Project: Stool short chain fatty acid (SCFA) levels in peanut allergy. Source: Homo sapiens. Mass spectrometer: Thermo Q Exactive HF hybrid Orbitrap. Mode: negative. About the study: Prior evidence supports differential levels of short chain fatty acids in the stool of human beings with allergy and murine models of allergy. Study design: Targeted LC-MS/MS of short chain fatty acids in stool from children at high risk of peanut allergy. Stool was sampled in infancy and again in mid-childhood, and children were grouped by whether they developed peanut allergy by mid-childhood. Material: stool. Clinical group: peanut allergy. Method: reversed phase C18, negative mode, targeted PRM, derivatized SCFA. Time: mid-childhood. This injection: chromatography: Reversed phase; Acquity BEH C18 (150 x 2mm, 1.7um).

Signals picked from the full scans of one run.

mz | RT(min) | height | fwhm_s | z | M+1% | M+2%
268.1205 | 9.14 | 2.7e4 | 5 | - | - | -
263.1151 | 9.14 | 2.7e4 | 2 | - | - | -
151.0252 | 9.14 | 2.3e4 | 3 | - | - | -
293.1004 | 9.14 | 2.8e4 | 2 | - | - | -
210.0516 | 9.14 | 2.5e4 | 4 | - | - | -
264.0740 | 9.15 | 3.5e4 | 2 | - | - | -
161.0559 | 9.15 | 3.4e4 | 13 | - | - | -
186.0436 | 9.15 | 2.8e4 | 4 | - | - | -
362.1486 | 9.17 | 3.7e4 | 4 | - | - | -
259.1312 | 9.17 | 3.5e4 | 2 | - | - | -
156.0307 | 9.17 | 3.3e4 | 12 | - | - | -
311.1012 | 9.17 | 3.2e4 | 2 | - | - | -
281.1267 | 9.17 | 2.9e4 | 5 | - | - | -
231.0630 | 9.17 | 2.9e4 | 5 | - | - | -
341.1480 | 9.17 | 2.8e4 | 5 | - | - | -
174.0858 | 9.17 | 2.7e4 | 3 | - | - | -
290.1009 | 9.17 | 2.6e4 | 4 | - | - | -
275.9186 | 9.18 | 3.3e4 | 20 | - | - | -
188.0673 | 9.18 | 2.9e4 | 6 | - | - | -
239.9029 | 9.18 | 2.4e4 | 1 | - | - | -
337.1534 | 9.18 | 2.9e4 | 7 | - | - | -
326.1877 | 9.18 | 2.6e4 | 3 | - | - | -
316.9478 | 9.19 | 3.0e4 | 3 | - | - | -
260.9162 | 9.19 | 2.8e4 | 5 | - | - | -
163.0253 | 9.20 | 2.9e4 | 4 | - | - | -
216.0774 | 9.20 | 2.9e4 | 2 | - | - | -
245.0681 | 9.22 | 3.8e4 | 13 | - | - | -
251.0686 | 9.22 | 3.8e4 | 6 | - | - | -
318.1212 | 9.22 | 2.9e4 | 3 | - | - | -
160.0871 | 9.23 | 3.0e4 | 4 | - | - | -
263.1150 | 9.23 | 2.5e4 | 3 | - | - | -
202.0816 | 9.25 | 3.8e4 | 4 | - | - | -
236.0939 | 9.26 | 4.3e4 | 20 | - | - | -
180.0600 | 9.26 | 4.2e4 | 19 | - | - | -
350.1484 | 9.26 | 4.1e4 | 6 | - | - | -
329.1368 | 9.26 | 4.0e4 | 6 | - | - | -
260.0901 | 9.26 | 3.9e4 | 11 | - | - | -
212.9825 | 9.26 | 3.7e4 | 11 | - | - | -
265.1057 | 9.26 | 3.6e4 | 12 | - | - | -
322.1422 | 9.26 | 3.5e4 | 7 | - | - | -
281.0794 | 9.26 | 3.5e4 | 6 | - | - | -
311.1011 | 9.26 | 3.4e4 | 2 | - | - | -
362.1485 | 9.26 | 3.4e4 | 5 | - | - | -
358.1271 | 9.26 | 3.0e4 | 6 | - | - | -
348.1327 | 9.27 | 4.2e4 | 12 | - | - | -
174.0246 | 9.27 | 2.8e4 | 10 | - | - | -
326.1877 | 9.27 | 2.7e4 | 4 | - | - | -
156.0769 | 9.29 | 4.2e4 | 34 | - | - | -
318.1213 | 9.29 | 4.1e4 | 3 | - | - | -
281.1269 | 9.29 | 3.5e4 | 6 | - | - | -
345.1318 | 9.29 | 3.4e4 | 2 | - | - | -
327.1211 | 9.29 | 4.5e4 | 7 | - | - | -
367.1273 | 9.29 | 4.4e4 | 3 | - | - | -
154.0248 | 9.29 | 4.3e4 | 7 | - | - | -
254.0684 | 9.29 | 4.2e4 | 12 | - | - | -
261.0741 | 9.29 | 3.9e4 | 7 | - | - | -
321.1316 | 9.29 | 3.9e4 | 2 | - | - | -
363.1326 | 9.29 | 3.8e4 | 9 | - | - | -
300.1103 | 9.29 | 3.7e4 | 7 | - | - | -
311.1011 | 9.29 | 3.4e4 | 3 | - | - | -
171.0401 | 9.29 | 3.1e4 | 2 | - | - | -
266.0794 | 9.30 | 4.3e4 | 9 | - | - | -
247.0009 | 9.30 | 4.1e4 | 24 | - | - | -
161.0558 | 9.30 | 4.1e4 | 8 | - | - | -
254.0897 | 9.30 | 4.1e4 | 11 | - | - | -
165.0296 | 9.30 | 3.9e4 | 7 | - | - | -
163.0982 | 9.30 | 3.6e4 | 10 | - | - | -
262.0847 | 9.30 | 3.6e4 | 4 | - | - | -
233.1154 | 9.30 | 3.5e4 | 20 | - | - | -
356.1478 | 9.30 | 3.4e4 | 7 | - | - | -
344.1476 | 9.30 | 3.3e4 | 6 | - | - | -
182.0928 | 9.30 | 3.1e4 | 4 | - | - | -
156.0486 | 9.30 | 2.9e4 | 3 | - | - | -
180.0883 | 9.30 | 4.2e4 | 6 | - | - | -
233.9844 | 9.30 | 4.2e4 | 21 | - | - | -
269.0896 | 9.30 | 3.6e4 | 9 | - | - | -
310.1163 | 9.30 | 3.5e4 | 9 | - | - | -
189.0605 | 9.31 | 3.7e4 | 11 | - | - | -
185.0575 | 9.31 | 4.2e4 | 18 | - | - | -
326.1008 | 9.31 | 3.6e4 | 8 | - | - | -
212.9826 | 9.32 | 4.3e4 | 1 | - | - | -
191.0191 | 9.32 | 3.2e4 | 2 | - | - | -
265.1479 | 9.33 | 3.1e4 | 2 | - | - | -
209.0576 | 9.35 | 3.9e4 | 11 | - | - | -
333.1318 | 9.36 | 4.5e4 | 13 | - | - | -
290.1161 | 9.36 | 4.2e4 | 4 | - | - | -
305.1368 | 9.36 | 3.9e4 | 5 | - | - | -
188.0673 | 9.36 | 3.7e4 | 3 | - | - | -
349.1170 | 9.36 | 3.2e4 | 4 | - | - | -
212.9825 | 9.37 | 4.5e4 | 3 | - | - | -
263.0787 | 9.37 | 4.4e4 | 2 | - | - | -
350.1485 | 9.37 | 4.3e4 | 10 | - | - | -
188.0226 | 9.37 | 4.2e4 | 29 | - | - | -
259.1312 | 9.37 | 4.2e4 | 16 | - | - | -
175.0505 | 9.37 | 4.0e4 | 2 | - | - | -
174.0858 | 9.37 | 4.0e4 | 5 | - | - | -
282.0997 | 9.37 | 4.0e4 | 18 | - | - | -
346.1269 | 9.37 | 3.8e4 | 15 | - | - | -
160.0870 | 9.37 | 3.8e4 | 5 | - | - | -
301.1167 | 9.37 | 3.2e4 | 4 | - | - | -
166.9235 | 9.39 | 3.8e4 | 6 | - | - | -
186.0433 | 9.39 | 3.6e4 | 3 | - | - | -
290.1009 | 9.40 | 3.6e4 | 9 | - | - | -
194.9236 | 9.41 | 4.4e4 | 3 | - | - | -
367.1273 | 9.42 | 4.3e4 | 8 | - | - | -
345.1320 | 9.42 | 3.9e4 | 6 | - | - | -
154.0249 | 9.42 | 3.7e4 | 8 | - | - | -
191.0191 | 9.44 | 4.1e4 | 6 | - | - | -
263.0787 | 9.44 | 3.9e4 | 7 | - | - | -
174.0246 | 9.44 | 3.0e4 | 5 | - | - | -
285.9086 | 9.45 | 4.0e4 | 9 | - | - | -
378.1435 | 9.45 | 4.4e4 | 8 | - | - | -
236.1038 | 9.45 | 4.1e4 | 3 | - | - | -
264.0739 | 9.47 | 3.9e4 | 4 | - | - | -
185.0659 | 9.47 | 3.9e4 | 16 | - | - | -
268.1205 | 9.47 | 3.3e4 | 3 | - | - | -
180.0519 | 9.48 | 4.2e4 | 11 | - | - | -
188.0226 | 9.48 | 4.1e4 | 7 | - | - | -
256.1031 | 9.48 | 3.7e4 | 2 | - | - | -
255.1102 | 9.48 | 4.4e4 | 6 | - | - | -
311.1011 | 9.48 | 3.5e4 | 3 | - | - | -
151.0252 | 9.48 | 3.2e4 | 2 | - | - | -
199.0834 | 9.48 | 4.4e4 | 7 | - | - | -
163.0253 | 9.48 | 4.2e4 | 2 | - | - | -
318.1210 | 9.48 | 3.2e4 | 3 | - | - | -
176.0224 | 9.49 | 4.3e4 | 51 | - | - | -
281.1268 | 9.49 | 4.1e4 | 9 | - | - | -
363.1328 | 9.49 | 3.9e4 | 7 | - | - | -
174.0858 | 9.49 | 3.8e4 | 2 | - | - | -
213.0627 | 9.49 | 3.2e4 | 3 | - | - | -
212.9826 | 9.50 | 4.3e4 | 4 | - | - | -
188.0673 | 9.50 | 3.2e4 | 3 | - | - | -
175.0506 | 9.51 | 3.9e4 | 2 | - | - | -
381.1432 | 9.51 | 4.4e4 | 3 | - | - | -
182.0928 | 9.51 | 4.2e4 | 9 | - | - | -
262.0847 | 9.51 | 4.2e4 | 9 | - | - | -
269.0899 | 9.51 | 4.2e4 | 2 | - | - | -
367.1275 | 9.51 | 4.0e4 | 2 | - | - | -
194.9238 | 9.51 | 3.7e4 | 6 | - | - | -
274.1311 | 9.51 | 3.7e4 | 2 | - | - | -
345.1317 | 9.52 | 3.8e4 | 3 | - | - | -
238.1097 | 9.52 | 4.4e4 | 13 | - | - | -
349.1533 | 9.53 | 4.4e4 | 1 | - | - | -
290.1009 | 9.53 | 4.2e4 | 5 | - | - | -
261.0742 | 9.53 | 4.2e4 | 5 | - | - | -
168.0559 | 9.53 | 4.0e4 | 10 | - | - | -
163.0983 | 9.54 | 3.6e4 | 3 | - | - | -
170.0352 | 9.55 | 4.2e4 | 10 | - | - | -
256.1029 | 9.55 | 3.9e4 | 2 | - | - | -
305.1369 | 9.55 | 3.9e4 | 5 | - | - | -
241.0497 | 9.55 | 3.7e4 | 5 | - | - | -
195.9765 | 9.55 | 3.1e4 | 4 | - | - | -
154.0249 | 9.56 | 4.5e4 | 8 | - | - | -
200.0824 | 9.56 | 4.5e4 | 11 | - | - | -
346.1269 | 9.56 | 4.1e4 | 2 | - | - | -
198.0668 | 9.56 | 4.0e4 | 2 | - | - | -
302.1260 | 9.56 | 3.5e4 | 6 | - | - | -
310.1166 | 9.56 | 3.5e4 | 8 | - | - | -
233.9306 | 9.57 | 4.5e4 | 16 | - | - | -
350.1483 | 9.57 | 3.5e4 | 3 | - | - | -
166.9235 | 9.59 | 3.8e4 | 11 | - | - | -
151.0252 | 9.59 | 3.4e4 | 4 | - | - | -
326.1878 | 9.59 | 3.3e4 | 4 | - | - | -
174.0298 | 9.60 | 4.4e4 | 3 | - | - | -
203.1046 | 9.61 | 3.4e4 | 3 | - | - | -
265.1057 | 9.62 | 4.4e4 | 11 | - | - | -
349.1533 | 9.62 | 3.8e4 | 4 | - | - | -
281.0793 | 9.62 | 3.7e4 | 3 | - | - | -
255.1100 | 9.62 | 3.6e4 | 3 | - | - | -
263.1151 | 9.62 | 3.5e4 | 4 | - | - | -
185.0662 | 9.63 | 4.4e4 | 3 | - | - | -
281.1267 | 9.63 | 4.0e4 | 8 | - | - | -
264.0740 | 9.63 | 3.7e4 | 7 | - | - | -
257.0892 | 9.63 | 3.3e4 | 3 | - | - | -
174.0246 | 9.63 | 3.3e4 | 3 | - | - | -
297.1285 | 9.64 | 3.9e4 | 3 | - | - | -
188.0226 | 9.64 | 3.7e4 | 9 | - | - | -
337.1001 | 9.65 | 4.4e4 | 4 | - | - | -
271.1494 | 9.65 | 4.2e4 | 3 | - | - | -
225.0548 | 9.65 | 3.8e4 | 5 | - | - | -
199.0387 | 9.65 | 3.6e4 | 2 | - | - | -
285.9087 | 9.65 | 3.3e4 | 7 | - | - | -
236.1042 | 9.67 | 4.0e4 | 6 | - | - | -
255.1178 | 9.67 | 3.7e4 | 3 | - | - | -
182.0928 | 9.67 | 3.7e4 | 3 | - | - | -
292.1318 | 9.67 | 3.4e4 | 5 | - | - | -
332.1116 | 9.67 | 3.3e4 | 3 | - | - | -
167.0930 | 9.67 | 3.2e4 | 3 | - | - | -
259.0837 | 9.68 | 4.3e4 | 4 | - | - | -
175.0505 | 9.68 | 4.2e4 | 3 | - | - | -
254.0685 | 9.68 | 4.2e4 | 3 | - | - | -
259.1312 | 9.68 | 4.0e4 | 3 | - | - | -
174.0859 | 9.68 | 3.8e4 | 3 | - | - | -
344.1114 | 9.68 | 3.2e4 | 3 | - | - | -
156.0769 | 9.69 | 3.8e4 | 8 | - | - | -
317.1268 | 9.69 | 3.2e4 | 3 | - | - | -
164.9562 | 9.71 | 3.6e4 | 2 | - | - | -
256.0727 | 9.72 | 2.9e4 | 3 | - | - | -
296.1000 | 9.72 | 3.2e4 | 2 | - | - | -
163.0253 | 9.72 | 3.9e4 | 9 | - | - | -
